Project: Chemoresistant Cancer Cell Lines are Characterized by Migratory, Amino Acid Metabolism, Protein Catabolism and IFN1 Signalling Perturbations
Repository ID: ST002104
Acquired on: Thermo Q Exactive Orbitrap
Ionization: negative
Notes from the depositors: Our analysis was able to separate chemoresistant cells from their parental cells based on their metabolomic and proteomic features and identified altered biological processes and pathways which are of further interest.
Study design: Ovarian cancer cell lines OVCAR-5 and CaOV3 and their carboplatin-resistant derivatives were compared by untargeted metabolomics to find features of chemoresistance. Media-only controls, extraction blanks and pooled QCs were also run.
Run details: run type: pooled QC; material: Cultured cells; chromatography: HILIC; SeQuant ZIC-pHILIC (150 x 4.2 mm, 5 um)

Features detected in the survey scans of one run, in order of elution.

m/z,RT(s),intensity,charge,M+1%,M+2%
486.7046,934,9.8e5,-,-,-
470.7193,934,9.7e5,-,-,-
481.6967,934,9.2e5,-,-,-
477.7195,934,8.5e5,-,-,-
658.5983,934,8.1e5,-,-,-
455.7252,934,7.6e5,-,-,-
487.7027,934,7.2e5,-,-,-
564.7119,934,6.7e5,-,-,-
482.6965,934,6.1e5,-,-,-
199.8955,934,5.4e5,-,-,-
506.6984,934,5.1e5,-,-,-
714.5623,934,5.1e5,-,-,-
276.8366,934,4.8e5,-,-,-
252.8452,934,4.4e5,-,-,-
206.9392,934,4.4e5,-,-,-
354.8015,935,3.2e6,-,-,-
540.6850,935,3.1e6,-,-,-
472.7163,935,2.6e6,-,-,-
416.7541,935,2.4e6,-,-,-
474.7133,935,2.3e6,1,21,47
412.7609,935,2.1e6,-,-,-
358.7949,935,2.1e6,-,-,-
536.6926,935,1.8e6,-,-,-
644.6529,935,1.7e6,-,-,-
393.7907,935,1.5e6,-,-,-
580.6759,935,1.4e6,-,-,-
636.6384,935,1.3e6,-,-,-
457.7253,935,1.2e6,-,-,-
427.7467,935,1.2e6,-,-,-
447.7432,935,1.2e6,-,-,-
471.7452,935,1.2e6,1,46,-
239.9242,935,1.2e6,-,-,-
320.8001,935,1.1e6,-,-,-
533.7104,935,1.1e6,-,-,-
479.7299,935,1.0e6,-,-,-
299.8798,935,9.6e5,-,-,-
369.7881,935,9.4e5,-,-,-
594.6510,935,9.0e5,-,-,-
582.6771,935,8.1e5,-,-,-
702.6102,935,7.9e5,-,-,-
419.7622,935,7.1e5,-,-,-
505.7304,935,6.8e5,-,-,-
417.7654,935,6.4e5,-,-,-
501.7230,935,5.7e5,-,-,-
116.9512,935,5.0e5,-,-,-
146.9829,936,3.5e6,-,-,-
586.6932,936,3.0e6,-,-,-
520.7220,936,2.9e6,-,-,-
478.7325,936,2.3e6,-,-,-
406.8007,936,1.9e6,-,-,-
518.7267,936,1.8e6,-,-,-
588.6894,936,1.8e6,-,-,-
183.9625,936,1.6e6,-,-,-
451.7499,936,1.5e6,-,-,-
584.6965,936,1.4e6,-,-,-
392.7930,936,1.2e6,-,-,-
452.7484,936,1.2e6,-,-,-
524.7202,936,1.2e6,-,-,-
368.7887,936,1.1e6,-,-,-
509.7083,936,1.0e6,-,-,-
241.9211,936,1.0e6,-,-,-
646.6492,936,9.8e5,-,-,-
262.8414,936,9.3e5,-,-,-
534.7095,936,9.2e5,-,-,-
389.7841,936,8.8e5,-,-,-
503.7325,936,8.5e5,-,-,-
504.7318,936,8.4e5,-,-,-
202.9338,936,8.4e5,-,-,-
294.8243,936,8.3e5,-,-,-
279.9167,936,8.3e5,-,-,-
458.7482,936,8.3e5,-,-,-
684.6444,936,8.2e5,-,-,-
429.7436,936,7.3e5,-,-,-
388.7860,936,7.2e5,-,-,-
636.6947,936,6.7e5,-,-,-
462.7631,937,3.7e6,-,-,-
528.7342,937,3.5e6,-,-,-
300.8369,937,2.9e6,-,-,-
526.7367,937,2.8e6,-,-,-
460.7677,937,2.6e6,-,-,-
464.7602,937,2.5e6,1,47,-
522.7182,937,2.5e6,-,-,-
445.7746,937,2.1e6,-,-,-
634.6989,937,1.8e6,-,-,-
632.7010,937,1.7e6,-,-,-
568.7243,937,1.6e6,-,-,-
530.7329,937,1.6e6,-,-,-
570.7227,937,1.5e6,-,-,-
566.7278,937,1.5e6,-,-,-
626.6824,937,1.4e6,-,-,-
412.7883,937,1.3e6,-,-,-
475.7529,937,1.3e6,-,-,-
413.7874,937,1.2e6,-,-,-
628.6826,937,1.2e6,-,-,-
498.7591,937,1.2e6,-,-,-
450.7506,937,1.2e6,-,-,-
442.7664,937,1.1e6,-,-,-
186.9750,937,1.1e6,-,-,-
692.6583,937,1.0e6,-,-,-
448.7948,937,9.2e5,-,-,-
359.8066,937,7.3e5,-,-,-
281.9141,937,5.8e5,-,-,-
360.8067,937,5.5e5,-,-,-
282.8740,937,4.8e5,-,-,-
450.8131,938,3.3e6,-,-,-
576.7397,938,3.1e6,-,-,-
574.7425,938,3.0e6,-,-,-
510.7677,938,2.6e6,-,-,-
508.7717,938,2.4e6,-,-,-
242.8784,938,2.4e6,-,-,-
366.8088,938,2.1e6,-,-,-
440.7979,938,2.0e6,-,-,-
436.7926,938,1.9e6,-,-,-
614.7343,938,1.9e6,-,-,-
446.7728,938,1.8e6,-,-,-
437.7902,938,1.7e6,-,-,-
417.7935,938,1.7e6,-,-,-
512.7666,938,1.6e6,-,-,-
616.7316,938,1.6e6,-,-,-
383.8089,938,1.6e6,-,-,-
387.8162,938,1.5e6,-,-,-
662.7398,938,1.5e6,-,-,-
416.7953,938,1.5e6,-,-,-
472.7717,938,1.5e6,-,-,-
680.7072,938,1.4e6,-,-,-
308.8503,938,1.4e6,-,-,-
221.9581,938,1.3e6,-,-,-
114.9542,938,1.3e6,-,-,-
407.8121,938,1.3e6,-,-,-
439.8000,938,1.2e6,-,-,-
493.7805,938,1.2e6,-,-,-
682.7061,938,1.2e6,-,-,-
487.3049,938,1.1e6,-,-,-
384.8079,938,1.0e6,-,-,-
431.8156,938,1.0e6,-,-,-
506.7537,938,9.9e5,-,-,-
414.8143,938,9.6e5,-,-,-
328.8593,938,9.0e5,-,-,-
496.7467,938,8.1e5,-,-,-
377.8329,938,7.9e5,-,-,-
415.7962,938,6.3e5,-,-,-
394.7893,938,6.2e5,-,-,-
518.7812,938,3.5e6,-,-,-
138.8599,938,3.3e6,-,-,-
556.7752,938,2.8e6,-,-,-
622.7484,938,2.7e6,-,-,-
388.8381,938,2.6e6,-,-,-
494.8048,938,2.5e6,-,-,-
452.8100,938,2.5e6,-,-,-
381.8411,938,2.4e6,-,-,-
558.7730,938,2.0e6,-,-,-
390.8353,938,1.9e6,-,-,-
224.9156,938,1.9e6,-,-,-
402.8348,938,1.9e6,-,-,-
378.8330,938,1.8e6,-,-,-
496.7991,938,1.8e6,-,-,-
624.7462,938,1.6e6,-,-,-
441.7956,938,1.6e6,-,-,-
434.8232,938,1.5e6,-,-,-
730.7111,938,1.5e6,-,-,-
728.7129,938,1.5e6,-,-,-
464.8004,938,1.5e6,-,-,-
435.8223,938,1.3e6,-,-,-
487.8046,938,1.3e6,-,-,-
287.9299,938,1.2e6,-,-,-
401.8385,938,1.1e6,-,-,-
522.7591,938,9.6e5,-,-,-
252.9468,938,8.7e5,-,-,-
357.8383,938,8.6e5,-,-,-
511.8083,938,8.3e5,-,-,-
472.8215,938,7.3e5,-,-,-
388.8149,938,7.3e5,-,-,-
836.6719,938,7.1e5,-,-,-
220.9183,939,3.6e6,-,-,-
414.8619,939,3.5e6,-,-,-
710.7450,939,3.0e6,-,-,-
604.7806,939,2.9e6,-,-,-
500.8148,939,2.6e6,-,-,-
382.8396,939,2.5e6,-,-,-
405.8438,939,2.5e6,-,-,-
372.8579,939,2.2e6,-,-,-
670.7544,939,2.1e6,-,-,-
566.7869,939,1.9e6,-,-,-
373.8569,939,1.9e6,-,-,-
406.8415,939,1.7e6,-,-,-
488.8041,939,1.5e6,-,-,-
327.9225,939,1.4e6,-,-,-
816.7100,939,1.4e6,-,-,-
319.8757,939,1.4e6,-,-,-
222.9154,939,1.4e6,-,-,-
776.7164,939,1.4e6,-,-,-
264.9082,939,1.2e6,-,-,-
606.7810,939,1.1e6,-,-,-
416.8596,939,9.9e5,-,-,-
332.8771,939,9.8e5,-,-,-
393.8932,939,9.6e5,-,-,-
520.8259,939,8.9e5,-,-,-
354.8808,939,7.8e5,-,-,-
226.9128,939,6.8e5,-,-,-
433.8866,939,6.1e5,-,-,-
